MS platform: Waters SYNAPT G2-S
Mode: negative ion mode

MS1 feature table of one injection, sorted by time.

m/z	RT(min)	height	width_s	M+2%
304.866	13.57	4.1e2	31	-
184.876	13.57	3.9e2	36	-
312.837	13.57	2.2e2	23	-
365.880	13.65	9.8e2	49	-
342.820	13.65	9.3e2	20	-
146.931	13.65	7.5e2	24	-
161.925	13.65	7.3e2	36	-
215.867	13.65	6.9e2	23	-
309.853	13.65	5.5e2	28	-
117.936	13.65	5.3e2	33	-
550.791	13.65	5.3e2	16	-
264.870	13.65	3.9e2	23	-
660.694	13.65	3.7e2	16	-
147.934	13.65	3.5e2	24	-
346.796	13.65	3.2e2	28	-
324.853	13.65	2.2e2	36	-
149.907	13.71	1.0e3	39	-
469.773	13.71	1.0e3	12	-
294.827	13.71	9.8e2	28	-
233.929	13.71	9.6e2	24	-
395.774	13.71	9.2e2	16	-
206.971	13.71	9.1e2	31	-
243.878	13.71	8.9e2	36	-
167.917	13.71	7.0e2	24	-
137.899	13.71	6.7e2	20	-
605.743	13.71	6.6e2	20	-
418.839	13.71	6.3e2	24	-
618.773	13.71	5.5e2	24	-
278.851	13.71	5.3e2	12	-
323.852	13.71	5.2e2	33	-
191.934	13.71	5.1e2	24	-
211.906	13.71	4.9e2	28	-
196.912	13.71	4.1e2	28	-
285.905	13.71	3.7e2	20	-
162.933	13.71	3.6e2	31	-
443.824	13.71	3.2e2	31	-
498.776	13.71	3.2e2	20	-
673.729	13.71	3.0e2	20	-
433.866	13.71	2.9e2	20	-
467.776	13.71	2.9e2	20	-
329.868	13.71	2.9e2	67	-
359.866	13.71	2.7e2	39	-
504.790	13.71	2.7e2	33	-
792.592	13.71	2.3e2	23	-
428.788	13.71	2.2e2	31	-
634.750	13.71	2.1e2	39	-
237.905	13.77	8.2e2	24	-
537.758	13.77	6.9e2	15	-
340.830	13.77	6.1e2	20	-
291.880	13.77	5.9e2	31	-
260.861	13.77	5.3e2	24	-
463.761	13.77	4.8e2	20	-
339.822	13.77	4.1e2	20	-
495.731	13.77	3.5e2	20	-
271.871	13.77	3.3e2	39	-
416.841	13.77	3.2e2	31	-
227.892	13.77	3.1e2	36	-
388.798	13.77	3.0e2	28	-
452.806	13.77	2.9e2	20	-
456.748	13.77	2.8e2	23	-
489.813	13.77	2.6e2	20	-
174.877	13.77	1.9e2	15	-
328.900	13.77	1.7e2	35	-
426.792	13.77	1.7e2	59	-
193.917	13.85	2.7e2	20	-
508.767	13.85	2.6e2	20	-
273.864	13.85	2.4e2	23	-
576.748	13.85	2.4e2	23	-
624.793	13.85	2.2e2	20	-
492.795	13.90	7.1e2	33	-
241.882	13.90	4.8e2	36	-
459.823	13.90	4.0e2	59	-
595.686	13.90	3.2e2	35	-
273.859	13.90	2.5e2	36	-
482.764	13.90	1.5e2	23	-
507.762	13.98	1.4e2	28	-
297.898	14.04	3.2e2	35	-
273.889	14.04	2.3e2	36	-
205.935	14.04	1.9e2	15	-
387.825	14.04	1.4e2	31	-
617.782	14.04	1.4e2	31	-
151.897	14.04	1.2e2	36	-
339.860	14.12	2.8e2	39	-
241.879	14.17	3.9e2	32	-
574.747	14.17	2.1e2	51	-
164.895	14.17	1.9e2	28	-
158.893	14.17	1.6e2	24	-
152.895	14.31	1.3e2	44	-
241.890	14.37	1.8e2	23	-
430.767	14.37	1.7e2	28	-
331.837	14.37	1.2e2	36	-
240.907	14.44	4.4e2	47	-
248.898	14.44	3.6e2	36	-
